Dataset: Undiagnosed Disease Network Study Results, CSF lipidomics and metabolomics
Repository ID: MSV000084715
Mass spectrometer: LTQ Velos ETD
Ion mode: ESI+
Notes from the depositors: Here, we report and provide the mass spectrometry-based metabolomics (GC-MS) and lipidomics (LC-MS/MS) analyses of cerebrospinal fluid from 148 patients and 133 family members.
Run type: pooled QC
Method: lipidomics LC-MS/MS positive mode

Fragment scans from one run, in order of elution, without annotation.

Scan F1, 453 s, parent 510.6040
Mass | norm. int.
:--- | :---
134.0435 | 0.02
150.0665 | 0.03
162.1064 | 0.04
163.1081 | 0.14
164.1172 | 0.03
191.0816 | 0.17
192.0961 | 0.35
193.0736 | 0.15
209.1319 | 0.06
210.0858 | 1.00
211.0859 | 0.07
390.4715 | 0.02
490.7259 | 0.04
493.4464 | 0.08

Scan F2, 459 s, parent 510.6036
Mass | norm. int.
:--- | :---
133.0845 | 0.05
134.0908 | 0.04
150.0858 | 0.02
162.1112 | 0.08
163.1174 | 0.49
164.1236 | 0.31
191.0903 | 0.41
191.1121 | 0.02
192.0964 | 1.00
192.1178 | 0.02
193.1024 | 0.35
209.1228 | 0.04
210.1294 | 0.73
211.1340 | 0.03
255.2327 | 0.06

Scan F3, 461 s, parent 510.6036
Mass | norm. int.
:--- | :---
150.0459 | 0.02
162.0673 | 0.03
163.1013 | 0.13
164.1056 | 0.03
191.1127 | 0.15
192.0748 | 0.36
193.0754 | 0.15
209.1252 | 0.05
210.0950 | 1.00
211.1059 | 0.06
465.2526 | 0.02
490.5343 | 0.03
493.4133 | 0.21

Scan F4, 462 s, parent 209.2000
Mass | norm. int.
:--- | :---
113.0327 | 0.04
121.0939 | 0.03
124.1302 | 0.05
125.1485 | 0.03
135.1117 | 0.05
139.1143 | 0.22
149.0560 | 0.33
151.0922 | 0.06
152.1863 | 0.05
153.1037 | 0.06
165.1664 | 0.03
167.1093 | 0.35
177.1767 | 0.04
181.0862 | 0.07
191.1283 | 1.00
192.2130 | 0.21

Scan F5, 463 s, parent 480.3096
Mass | norm. int.
:--- | :---
339.3076 | 1.00
339.9438 | 0.03
462.3352 | 0.16
463.3801 | 0.04
471.5684 | 0.02

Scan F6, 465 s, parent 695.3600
Mass | norm. int.
:--- | :---
627.7769 | 0.02
635.4251 | 0.02
636.6668 | 0.09
637.3414 | 0.77
638.4161 | 0.04
639.3685 | 0.04
656.6434 | 0.10
657.3270 | 0.06
658.8511 | 0.04
659.5365 | 0.05
660.3216 | 0.04
677.6118 | 0.05
686.6487 | 1.00
687.5250 | 0.37
688.3412 | 0.03

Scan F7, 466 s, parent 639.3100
Mass | norm. int.
:--- | :---
337.0248 | 0.03
338.0285 | 0.03
393.0882 | 0.05
394.0913 | 0.09
395.0928 | 0.07
470.1215 | 0.02
471.1254 | 0.03
525.1798 | 0.03
526.1855 | 0.15
527.1879 | 0.29
582.2486 | 0.27
583.2509 | 1.00
639.3148 | 0.15

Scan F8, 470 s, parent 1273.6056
Mass | norm. int.
:--- | :---
145.1293 | 0.03
149.0769 | 0.02
190.1201 | 0.02
198.0880 | 0.02
229.8419 | 0.03
248.2230 | 0.02
337.0272 | 0.04
364.0106 | 0.03
393.0903 | 0.10
469.1226 | 0.03
525.1819 | 0.26
581.2454 | 1.00
637.3072 | 0.22
704.6810 | 0.02
854.3204 | 0.02
891.2585 | 0.03
971.9972 | 0.03
973.5270 | 0.02
1223.9353 | 0.03

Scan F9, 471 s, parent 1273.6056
Mass | norm. int.
:--- | :---
525.1421 | 0.12
581.2221 | 0.37
637.2953 | 1.00
637.9506 | 0.03

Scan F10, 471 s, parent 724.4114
Mass | norm. int.
:--- | :---
193.0806 | 0.11
273.1132 | 0.18
291.2559 | 0.12
310.2535 | 0.19
323.2895 | 0.16
329.4025 | 0.11
348.7493 | 0.11
365.1833 | 0.11
509.8965 | 0.20
515.2916 | 0.14
536.2212 | 0.21
551.2720 | 0.14
553.3449 | 0.18
556.4904 | 0.11
589.4621 | 0.12
594.8283 | 0.17
603.2657 | 0.14
637.5036 | 0.46
638.3004 | 0.73
659.4477 | 0.12
664.3863 | 0.18
665.0103 | 0.20
668.2703 | 0.22
670.1785 | 0.21
681.0322 | 0.12
702.9930 | 0.24
706.5901 | 1.00
707.4550 | 0.23

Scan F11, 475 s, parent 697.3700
Mass | norm. int.
:--- | :---
177.0300 | 0.07
180.9131 | 0.06
261.1764 | 0.07
338.1335 | 0.06
342.3459 | 0.06
413.0203 | 0.08
469.1190 | 0.08
525.1599 | 0.22
581.2514 | 0.09
623.8044 | 0.06
631.8577 | 0.07
649.9629 | 0.06
659.2918 | 1.00
660.2916 | 0.10

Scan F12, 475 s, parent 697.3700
Mass | norm. int.
:--- | :---
625.8748 | 0.04
637.2930 | 1.00
638.3115 | 0.10
659.2950 | 0.50
660.3221 | 0.12
679.0193 | 0.03
688.3254 | 0.13
689.0154 | 0.13

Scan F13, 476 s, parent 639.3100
Mass | norm. int.
:--- | :---
337.0254 | 0.03
338.0278 | 0.03
339.0290 | 0.02
393.0882 | 0.05
394.0914 | 0.08
395.0930 | 0.08
470.1216 | 0.03
471.1251 | 0.03
525.1794 | 0.02
526.1856 | 0.15
527.1877 | 0.30
582.2486 | 0.25
583.2509 | 1.00
639.3146 | 0.15

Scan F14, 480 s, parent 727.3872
Mass | norm. int.
:--- | :---
313.1232 | 0.07
369.1843 | 0.39
370.1895 | 0.04
557.2081 | 0.19
613.2711 | 0.79
614.2747 | 0.16
669.3345 | 1.00
670.3376 | 0.23
727.3933 | 0.04

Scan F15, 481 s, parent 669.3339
Mass | norm. int.
:--- | :---
181.0271 | 0.20
189.0322 | 0.03
227.0482 | 0.03
245.0952 | 0.08
283.1109 | 0.13
313.1218 | 0.32
314.1253 | 0.04
339.1739 | 0.03
353.1899 | 0.03
369.1847 | 1.00
370.1878 | 0.15
383.2004 | 0.04
501.1470 | 0.04
557.2093 | 0.52
558.2129 | 0.10
613.2725 | 0.88
614.2767 | 0.22
669.3360 | 0.39

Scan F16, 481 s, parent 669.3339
Mass | norm. int.
:--- | :---
369.3093 | 0.12
557.2757 | 0.11
613.3540 | 1.00

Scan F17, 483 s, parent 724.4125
Mass | norm. int.
:--- | :---
385.3616 | 0.09
397.4362 | 0.11
479.3998 | 0.10
497.2589 | 0.10
518.2218 | 0.11
549.4431 | 0.11
593.5589 | 0.10
595.8050 | 0.14
598.6084 | 0.09
604.2547 | 0.22
626.2367 | 0.10
639.3228 | 0.28
643.3517 | 0.11
661.2318 | 0.13
662.3125 | 0.09
663.6937 | 0.18
664.3878 | 0.36
665.4648 | 0.26
666.4294 | 0.24
680.3339 | 0.11
681.2026 | 0.12
686.2393 | 0.45
688.5856 | 0.11
689.5494 | 0.17
692.6054 | 0.13
705.7554 | 0.19
706.5149 | 1.00
707.5198 | 0.97

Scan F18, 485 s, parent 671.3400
Mass | norm. int.
:--- | :---
181.0269 | 0.34
182.0303 | 0.08
189.0320 | 0.05
227.0479 | 0.05
245.0950 | 0.09
246.0983 | 0.05
283.1107 | 0.12
284.1139 | 0.11
285.1158 | 0.02
313.1214 | 0.30
314.1249 | 0.29
315.1269 | 0.09
339.1743 | 0.02
340.1771 | 0.02
354.1926 | 0.03
369.1845 | 0.72
370.1875 | 1.00
371.1902 | 0.36
384.2032 | 0.04
502.1506 | 0.05
503.1524 | 0.02
557.2092 | 0.15
558.2126 | 0.60
559.2150 | 0.37
613.2711 | 0.10
614.2755 | 0.90
615.2776 | 0.68
671.3410 | 0.34

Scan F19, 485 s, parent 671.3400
Mass | norm. int.
:--- | :---
369.2717 | 0.04
370.2899 | 0.05
558.3096 | 0.05
614.2557 | 1.00
615.1130 | 0.25

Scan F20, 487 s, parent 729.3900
Mass | norm. int.
:--- | :---
92.0042 | 0.05
98.1104 | 0.05
158.1310 | 0.05
242.1877 | 0.04
253.2462 | 0.04
292.2133 | 0.04
313.1207 | 0.10
323.9821 | 0.05
369.1836 | 0.23
370.1857 | 0.21
432.7168 | 0.05
469.0993 | 0.05
538.0351 | 0.05
557.1877 | 0.09
558.2163 | 0.11
566.2142 | 0.05
613.2708 | 0.26
614.2744 | 0.76
615.2758 | 0.29
669.3324 | 0.17
670.3379 | 1.00
671.3412 | 0.47

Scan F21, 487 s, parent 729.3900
Mass | norm. int.
:--- | :---
669.4200 | 0.20
670.3812 | 1.00
671.3639 | 0.17

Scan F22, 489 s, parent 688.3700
Mass | norm. int.
:--- | :---
111.9086 | 0.21
111.9263 | 0.26
115.9327 | 0.23
134.1731 | 0.23
184.0740 | 1.00
374.2794 | 0.25
385.3398 | 0.25
394.2979 | 0.24
428.8104 | 0.26
510.7874 | 0.22
510.8318 | 0.21
525.1599 | 0.26
557.1779 | 0.33
629.3467 | 0.25
684.3688 | 0.25

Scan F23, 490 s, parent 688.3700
Mass | norm. int.
:--- | :---
629.4781 | 0.03
670.5710 | 0.08
671.4111 | 1.00

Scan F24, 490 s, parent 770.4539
Mass | norm. int.
:--- | :---
552.2654 | 0.02
610.4700 | 0.03
669.4428 | 1.00
670.3266 | 0.04
671.4324 | 0.02
692.0176 | 0.02
710.3271 | 0.04
746.0031 | 0.03
751.2392 | 0.03
752.4943 | 0.05
753.5540 | 0.03

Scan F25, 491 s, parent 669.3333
Mass | norm. int.
:--- | :---
181.0268 | 0.17
189.0318 | 0.03
227.0479 | 0.03
245.0948 | 0.06
283.1105 | 0.11
313.1213 | 0.29
339.1732 | 0.03
353.1889 | 0.03
369.1843 | 1.00
383.2000 | 0.03
501.1466 | 0.04
557.2083 | 0.55
613.2714 | 0.99
669.3348 | 0.46

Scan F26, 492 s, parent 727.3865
Mass | norm. int.
:--- | :---
186.9469 | 0.04
193.9148 | 0.05
225.8109 | 0.05
241.0292 | 0.05
270.2611 | 0.05
310.3042 | 0.04
363.6757 | 0.05
368.2632 | 0.05
369.1837 | 0.34
391.6629 | 0.05
557.2137 | 0.13
613.2717 | 0.73
669.3341 | 1.00
685.6524 | 0.04
702.3229 | 0.04

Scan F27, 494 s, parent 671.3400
Mass | norm. int.
:--- | :---
181.0266 | 0.31
182.0303 | 0.09
183.0304 | 0.04
189.0320 | 0.05
227.0483 | 0.04
228.0509 | 0.03
245.0947 | 0.10
246.0983 | 0.06
283.1104 | 0.13
284.1135 | 0.12
285.1156 | 0.03
313.1212 | 0.30
314.1246 | 0.28
315.1265 | 0.10
340.1762 | 0.03
369.1841 | 0.67
370.1873 | 1.00
371.1898 | 0.45
384.2021 | 0.03
502.1506 | 0.04
503.1516 | 0.03
557.2083 | 0.12
558.2122 | 0.54
559.2146 | 0.49
613.2708 | 0.06
614.2750 | 0.74
615.2773 | 0.85
671.3400 | 0.41

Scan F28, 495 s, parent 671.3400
Mass | norm. int.
:--- | :---
369.2020 | 0.05
370.1770 | 0.07
371.1530 | 0.03
558.2196 | 0.06
559.1797 | 0.05
613.3840 | 0.15
614.3120 | 0.98
615.2237 | 1.00
671.3367 | 0.12

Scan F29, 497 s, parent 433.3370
Mass | norm. int.
:--- | :---
163.1589 | 0.02
205.1415 | 0.14
206.1314 | 0.11
223.1563 | 1.00
372.3252 | 0.05
373.3337 | 0.14
400.3320 | 0.21
401.3052 | 0.62
414.3742 | 0.10
415.3787 | 0.17

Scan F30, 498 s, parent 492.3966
Mass | norm. int.
:--- | :---
99.0443 | 0.29
113.0595 | 0.36
139.8486 | 0.31
177.0125 | 0.29
220.2100 | 0.26
246.1903 | 0.25
298.9808 | 0.29
331.9684 | 0.33
433.2720 | 1.00

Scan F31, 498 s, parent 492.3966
Mass | norm. int.
:--- | :---
210.9353 | 0.11
248.3036 | 0.10
283.2951 | 0.16
343.2083 | 0.13
362.3019 | 0.25
379.3362 | 0.13
404.0349 | 0.20
407.3323 | 0.25
411.2971 | 0.14
417.3398 | 0.16
431.2078 | 0.25
432.3707 | 0.57
433.3781 | 0.65
434.3958 | 0.79
435.1552 | 0.12
446.5090 | 0.13
447.4125 | 0.59
449.2255 | 0.10
455.7349 | 0.14
457.2877 | 0.47
459.4805 | 0.14
460.4759 | 0.25
464.7015 | 0.14
473.4174 | 0.76
474.4419 | 1.00
475.3951 | 0.84
477.0535 | 0.14
482.9878 | 0.50

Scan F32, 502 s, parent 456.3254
Mass | norm. int.
:--- | :---
371.2617 | 0.24
396.1935 | 0.22
397.0232 | 0.13
398.2564 | 0.15
420.4214 | 0.19
426.9096 | 0.13
438.3332 | 0.81
439.3633 | 1.00

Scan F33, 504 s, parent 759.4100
Mass | norm. int.
:--- | :---
241.0631 | 0.06
245.0947 | 0.10
301.1579 | 0.04
371.1985 | 0.05
401.2101 | 1.00
701.3598 | 0.36

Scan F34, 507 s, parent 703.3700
Mass | norm. int.
:--- | :---
189.0318 | 0.21
190.0353 | 0.07
241.0635 | 0.27
242.0670 | 0.14
243.0684 | 0.02
245.0948 | 0.49
246.0979 | 0.25
247.0999 | 0.04
301.1574 | 0.03
302.1615 | 0.03
345.1477 | 0.02
372.2035 | 0.02
401.2106 | 0.72
402.2136 | 1.00
403.2160 | 0.25

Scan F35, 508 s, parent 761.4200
Mass | norm. int.
:--- | :---
241.0634 | 0.07
242.0678 | 0.03
245.0945 | 0.13
246.0996 | 0.07
301.1569 | 0.03
338.1598 | 0.02
371.1986 | 0.05
372.2032 | 0.03
401.2104 | 0.79
402.2131 | 1.00
403.2147 | 0.15
511.4625 | 0.02
677.3002 | 0.04
693.3435 | 0.03
694.3038 | 0.03
701.3461 | 0.03
702.3627 | 0.49
703.3663 | 0.13

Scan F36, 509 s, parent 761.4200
Mass | norm. int.
:--- | :---
701.5763 | 0.15
702.3606 | 1.00
703.2933 | 0.19

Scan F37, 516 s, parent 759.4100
Mass | norm. int.
:--- | :---
189.0320 | 0.02
241.0633 | 0.05
245.0947 | 0.11
283.2632 | 0.05
371.1988 | 0.06
401.2103 | 1.00
645.3019 | 0.02
701.3588 | 0.33

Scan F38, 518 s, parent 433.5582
Mass | norm. int.
:--- | :---
114.0666 | 0.04
133.0835 | 1.00

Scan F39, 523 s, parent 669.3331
Mass | norm. int.
:--- | :---
181.0269 | 0.18
189.0319 | 0.03
227.0480 | 0.03
245.0949 | 0.08
283.1106 | 0.12
313.1215 | 0.32
339.1736 | 0.03
353.1897 | 0.03
369.1844 | 1.00
383.2000 | 0.04
501.1466 | 0.04
557.2084 | 0.57
613.2717 | 0.91
669.3352 | 0.42

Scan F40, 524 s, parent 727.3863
Mass | norm. int.
:--- | :---
169.0649 | 0.04
286.9884 | 0.04
335.1508 | 0.04
368.3466 | 0.04
397.3516 | 0.09
427.2430 | 0.04
473.4424 | 0.05
517.2473 | 0.04
521.4102 | 0.04
542.1896 | 0.06
583.2836 | 0.07
615.3593 | 0.04
633.5522 | 0.04
650.6320 | 0.06
653.5097 | 0.05
667.4025 | 0.20
668.4495 | 0.06
669.4638 | 1.00
670.1538 | 0.04
671.3605 | 0.04
691.3507 | 0.10
696.8002 | 0.06
698.1668 | 0.09
705.2706 | 0.06
708.8954 | 0.17
709.5712 | 0.18
710.7256 | 0.06
718.2640 | 0.05

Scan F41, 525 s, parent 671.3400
Mass | norm. int.
:--- | :---
181.0267 | 0.25
182.0303 | 0.06
189.0318 | 0.04
227.0480 | 0.03
245.0947 | 0.09
246.0978 | 0.04
283.1104 | 0.10
284.1139 | 0.08
313.1212 | 0.25
314.1245 | 0.24
315.1265 | 0.06
339.1734 | 0.03
340.1773 | 0.03
354.1931 | 0.02
369.1842 | 0.65
370.1873 | 0.91
371.1900 | 0.32
384.2040 | 0.03
502.1510 | 0.04
557.2081 | 0.15
558.2123 | 0.55
559.2145 | 0.35
613.2709 | 0.12
614.2750 | 1.00
615.2773 | 0.74
671.3402 | 0.40

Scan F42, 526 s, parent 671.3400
Mass | norm. int.
:--- | :---
369.2338 | 0.04
370.2356 | 0.05
558.2875 | 0.05
559.2667 | 0.03
613.4357 | 0.13
614.4062 | 1.00
615.2964 | 0.46

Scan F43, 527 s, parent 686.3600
Mass | norm. int.
:--- | :---
431.1514 | 0.06
442.1917 | 0.03
468.4723 | 0.07
469.3343 | 0.04
477.1372 | 0.06
484.4622 | 0.04
496.2270 | 0.08
508.3804 | 0.04
549.5782 | 0.04
568.2858 | 0.08
581.3387 | 0.04
597.9899 | 0.04
598.8626 | 0.03
612.3257 | 0.05
623.2064 | 0.04
624.3176 | 0.03
625.4135 | 0.03
626.4934 | 0.18
627.6780 | 0.09
629.5153 | 0.04
641.3346 | 0.09
650.8867 | 0.04
651.5420 | 0.05
654.4917 | 0.05
667.4059 | 0.05
668.5408 | 0.39
669.4866 | 1.00
679.3732 | 0.03

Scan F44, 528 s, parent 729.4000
Mass | norm. int.
:--- | :---
267.0416 | 0.03
501.0677 | 0.02
599.5196 | 0.02
613.3012 | 0.05
614.3148 | 0.03
639.3944 | 0.03
644.2291 | 0.03
669.3276 | 0.26
670.4300 | 0.32
671.3893 | 1.00
673.3374 | 0.02
693.4691 | 0.03
710.6487 | 0.02
711.5885 | 0.06
712.5627 | 0.02

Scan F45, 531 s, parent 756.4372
Mass | norm. int.
:--- | :---
320.0779 | 0.11
457.1598 | 0.16
537.7218 | 0.14
538.3606 | 0.88
539.3757 | 0.11
549.4658 | 0.15
613.4244 | 0.10
626.4138 | 0.11
655.1157 | 0.15
669.3819 | 1.00
670.9643 | 0.23
680.5329 | 0.19
695.7635 | 0.17
696.6073 | 0.52
697.5010 | 0.18
698.6489 | 0.29
699.7761 | 0.16
700.8809 | 0.09
707.9055 | 0.13
709.4696 | 0.09
712.5947 | 0.11
713.4775 | 0.28
719.5052 | 0.09
730.6005 | 0.14
738.1662 | 0.19
739.2646 | 0.44
747.5834 | 0.20
748.6826 | 0.10

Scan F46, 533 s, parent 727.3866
Mass | norm. int.
:--- | :---
157.1671 | 0.02
355.1103 | 0.03
425.3168 | 0.03
467.4346 | 0.02
483.3228 | 0.02
509.0347 | 0.04
573.2916 | 0.05
576.2422 | 0.08
579.3655 | 0.02
583.7925 | 0.02
589.5411 | 0.02
595.5658 | 0.02
597.3652 | 0.02
612.4453 | 0.02
626.9998 | 0.03
640.5276 | 0.03
650.4968 | 0.02
667.5009 | 0.08
669.3303 | 1.00
683.3542 | 0.04
691.4800 | 0.06
692.5421 | 0.02
695.6087 | 0.02
701.3545 | 0.07
709.2333 | 0.14
717.7424 | 0.02
718.4561 | 0.03

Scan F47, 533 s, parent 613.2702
Mass | norm. int.
:--- | :---
181.0267 | 0.07
189.0318 | 0.04
195.0424 | 0.02
227.0477 | 0.05
239.0477 | 0.02
241.0634 | 0.02
245.0946 | 0.08
257.0584 | 0.02
283.1102 | 0.13
297.1258 | 0.03
313.1211 | 1.00
327.1365 | 0.03
369.1840 | 0.28
501.1458 | 0.08
557.2079 | 0.83
613.2710 | 0.37

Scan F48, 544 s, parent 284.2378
Mass | norm. int.
:--- | :---
170.2007 | 0.05
178.2134 | 0.05
200.2208 | 0.10
206.1968 | 0.05
210.2512 | 0.06
224.1660 | 1.00
225.1795 | 0.10
226.2595 | 0.09
234.2387 | 0.15
238.2525 | 0.10
241.1664 | 0.04
242.1640 | 0.05
243.0723 | 0.05
248.2750 | 0.11
249.3017 | 0.05
252.3057 | 0.55
266.2361 | 0.64
267.2002 | 0.38

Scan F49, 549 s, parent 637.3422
Mass | norm. int.
:--- | :---
165.0319 | 0.14
229.1000 | 0.03
239.0844 | 0.02
241.0637 | 0.08
297.1265 | 0.12
353.1893 | 1.00
354.1913 | 0.02
393.0887 | 0.04
525.1584 | 0.06
525.2255 | 0.23
581.2861 | 0.92
582.2916 | 0.04
637.3455 | 0.98

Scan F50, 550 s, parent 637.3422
Mass | norm. int.
:--- | :---
353.2588 | 0.10
525.2831 | 0.05
581.3197 | 1.00

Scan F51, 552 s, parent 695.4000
Mass | norm. int.
:--- | :---
353.1881 | 0.05
581.2806 | 0.17
637.3441 | 1.00
695.3961 | 0.44
